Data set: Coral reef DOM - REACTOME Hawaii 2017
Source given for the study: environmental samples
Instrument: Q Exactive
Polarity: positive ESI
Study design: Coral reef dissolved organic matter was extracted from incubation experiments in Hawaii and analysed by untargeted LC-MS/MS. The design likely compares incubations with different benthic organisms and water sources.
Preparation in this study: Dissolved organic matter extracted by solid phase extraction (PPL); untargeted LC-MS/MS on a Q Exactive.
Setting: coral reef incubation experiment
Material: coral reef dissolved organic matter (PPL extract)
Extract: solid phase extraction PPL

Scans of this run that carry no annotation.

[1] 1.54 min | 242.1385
93.0697(4)
121.0648(51)
125.0595(1)
137.0601(1)
139.0749(1)
147.0439(2)
149.0598(94)
151.0754(1)
165.0544(5)
167.0703(56)
179.0703(51)
192.1019(37)
197.0802(7)
210.1129(15)
224.1283(100)
242.1382(47)

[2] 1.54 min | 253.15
91.0540(1)
105.0698(4)
133.0647(8)
147.0439(10)
149.0597(2)
151.0753(21)
163.0752(5)
165.0906(1)
176.1059(2)
180.1017(4)
181.0495(5)
190.0860(5)
192.1020(4)
194.1181(2)
208.0987(15)
208.1332(100)
221.1653(3)
235.1440(22)

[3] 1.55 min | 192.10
88.0215(1)
91.0541(3)
93.0693(1)
119.0492(70)
119.9937(15)
121.0646(1)
123.9644(5)
131.9254(1)
132.0443(1)
133.0642(1)
146.0597(3)
147.0440(22)
147.9573(2)
149.0597(13)
156.0765(2)
160.0874(4)
164.1076(1)
165.0547(58)
168.9777(1)
174.0924(1)
192.1017(100)

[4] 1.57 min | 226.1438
79.0543(2)
91.0541(2)
103.0540(1)
105.0698(11)
133.0647(20)
149.0596(2)
151.0753(48)
163.0752(17)
165.0910(2)
181.0857(5)
194.1174(6)
208.1331(100)
226.1436(5)

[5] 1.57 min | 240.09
89.0597(4)
116.0712(2)
121.0648(5)
122.0683(4)
133.0865(2)
149.0596(11)
150.0631(14)
167.0708(2)
177.0179(3)
177.0551(2)
177.1113(2)
194.1175(25)
195.0289(40)
195.0648(2)
195.1211(100)
208.0970(8)
208.1336(2)
222.0762(73)
222.1121(5)
222.1488(2)
240.0864(16)

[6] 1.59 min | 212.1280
91.0541(1)
105.0698(2)
107.0493(1)
121.0648(15)
133.0646(3)
135.0440(4)
137.0598(3)
149.0598(48)
151.0755(8)
153.0547(6)
163.0755(3)
167.0339(3)
167.0705(21)
180.1019(8)
181.0857(1)
194.1177(100)
212.1278(7)

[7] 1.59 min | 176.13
78.9973(1)
88.0394(1)
97.0077(6)
106.9920(12)
115.0754(100)
116.0340(4)
125.0025(25)
144.1380(3)
158.0029(8)
176.1282(29)

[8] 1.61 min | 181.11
79.0537(2)
103.0535(2)
105.0699(3)
111.9681(1)
121.0643(2)
135.0440(30)
136.0474(100)
151.0753(2)
152.0430(2)
181.1060(33)

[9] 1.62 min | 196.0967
105.0333(2)
133.0283(12)
151.0389(67)
178.0861(100)
196.0967(18)

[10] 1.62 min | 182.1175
91.0542(5)
119.0492(47)
121.0650(1)
137.0597(20)
151.0391(5)
164.0708(2)
164.1071(100)
182.1187(3)

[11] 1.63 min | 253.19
91.0543(2)
105.0700(4)
133.0647(9)
147.0441(25)
149.0598(3)
151.0754(21)
162.0917(2)
163.0754(5)
165.0544(1)
165.0907(1)
176.1066(2)
180.1017(6)
181.0491(2)
190.0862(9)
192.1019(7)
194.1174(3)
208.0991(14)
208.1332(100)
221.1656(2)
235.1064(2)
235.1440(63)

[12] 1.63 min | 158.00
76.0395(1)
78.9972(10)
83.0856(1)
97.0076(45)
98.0600(4)
106.9919(50)
125.0025(100)
130.0083(1)
148.0190(1)
158.0029(2)

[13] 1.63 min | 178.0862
105.0335(4)
133.0284(12)
151.0390(100)
178.0862(16)

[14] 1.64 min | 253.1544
91.0541(2)
105.0699(4)
133.0649(9)
147.0441(29)
149.0600(3)
151.0755(21)
162.0913(3)
163.0753(5)
165.0547(1)
165.0916(1)
176.1065(2)
180.1022(5)
181.0502(1)
190.0861(10)
192.1021(8)
194.1180(2)
208.0992(14)
208.1333(100)
221.1647(2)
235.1441(67)
253.1563(10)

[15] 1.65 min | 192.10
75.0440(2)
91.0540(5)
93.0694(1)
119.0491(67)
119.9935(12)
121.0647(2)
123.9644(6)
131.9262(1)
133.0646(2)
138.0912(1)
147.0440(16)
147.9568(2)
149.0598(14)
160.0873(10)
165.0547(56)
165.9676(2)
168.9781(2)
174.1269(2)
179.0339(4)
192.1017(100)

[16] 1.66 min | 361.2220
111.0074(2)
129.0182(100)
133.0649(4)
139.0025(5)
151.0754(5)
157.0134(9)
176.1073(1)
185.0808(47)
194.1175(80)
298.1436(2)
316.1538(7)

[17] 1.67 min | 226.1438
79.0543(2)
91.0541(3)
103.0541(1)
105.0698(10)
133.0647(20)
149.0596(2)
151.0753(48)
163.0753(17)
165.0911(2)
181.0858(6)
194.1175(4)
208.1331(100)
226.1437(5)

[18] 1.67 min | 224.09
84.0809(6)
102.0913(5)
133.0649(2)
151.0757(3)
160.1125(3)
161.0234(2)
178.0859(2)
179.0340(100)
179.0891(3)
188.1071(8)
192.1015(1)
195.0285(1)
206.0813(65)
206.1151(8)
224.0921(42)

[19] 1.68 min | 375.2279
147.1743(2)
164.1069(10)
194.1178(24)
267.1012(92)
290.7464(2)
294.1477(2)
312.1588(100)
319.9324(2)
325.7644(2)
330.1315(2)
330.1698(62)
350.9747(2)
356.0601(2)
357.2183(3)

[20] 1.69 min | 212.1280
89.0597(2)
91.0543(1)
105.0698(2)
107.0491(3)
109.0647(1)
121.0648(16)
133.0645(3)
133.0861(1)
135.0439(14)
137.0597(9)
149.0598(50)
151.0754(8)
153.0547(8)
163.0755(4)
167.0339(9)
167.0704(41)
180.1019(27)
181.0859(1)
194.1177(100)
195.1225(2)
212.1281(12)

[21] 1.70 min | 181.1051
103.0541(1)
105.0696(1)
135.0441(30)
136.0475(100)
151.0752(1)
152.0424(2)
181.1057(30)

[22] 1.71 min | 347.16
95.0492(1)
105.0698(5)
129.0183(1)
133.0650(9)
151.0755(21)
165.0373(11)
167.0528(5)
176.1068(8)
177.1154(4)
208.0794(1)
227.0299(2)
230.0947(1)
244.0555(2)
266.1205(16)
302.0972(100)
347.1637(6)

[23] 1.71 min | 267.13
75.0443(2)
105.0697(1)
117.0908(3)
121.0647(7)
163.0386(8)
165.0549(1)
176.1070(2)
177.0549(14)
181.0499(10)
194.0813(26)
195.0285(11)
195.0657(6)
205.1085(2)
206.0808(1)
206.1169(1)
208.0969(63)
221.1289(2)
222.0772(43)
222.1124(100)
249.1225(9)
249.1597(2)
267.1338(42)

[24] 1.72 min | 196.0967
105.0333(2)
133.0282(15)
151.0388(60)
178.0860(100)
196.0965(15)

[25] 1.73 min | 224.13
84.0808(4)
102.0913(3)
151.0752(3)
160.1116(2)
161.0231(2)
164.1071(1)
179.0339(100)
179.0894(2)
188.1069(7)
195.0284(2)
197.0446(1)
206.0812(62)
206.1161(7)
224.1279(10)

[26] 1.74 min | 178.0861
105.0334(5)
133.0283(12)
151.0389(100)
178.0862(16)

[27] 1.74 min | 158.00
78.9971(11)
97.0076(41)
98.0599(3)
106.9919(50)
125.0024(100)
130.0076(1)
140.0708(1)
148.0189(1)
158.0030(2)

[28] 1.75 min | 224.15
84.0808(3)
102.0914(3)
133.0283(1)
151.0756(2)
160.1119(2)
161.0227(1)
179.0339(100)
179.0894(1)
188.1071(5)
195.0285(2)
206.0812(61)
206.1177(5)
224.1465(6)

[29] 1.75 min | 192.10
91.0541(4)
92.0746(1)
97.0646(5)
105.0696(2)
119.0491(58)
119.9935(6)
121.0648(1)
123.9642(4)
132.9559(1)
133.0649(6)
138.0915(2)
147.0439(18)
147.9570(3)
149.0595(10)
157.0862(2)
164.1073(1)
165.0547(44)
165.9687(1)
168.9775(2)
177.0781(5)
192.1019(100)

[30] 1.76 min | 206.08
76.9828(2)
133.0283(7)
134.0957(2)
160.0980(2)
160.1119(3)
162.0905(2)
164.1055(2)
179.0339(100)
188.1065(3)
188.1436(2)
191.0926(2)
206.0800(21)
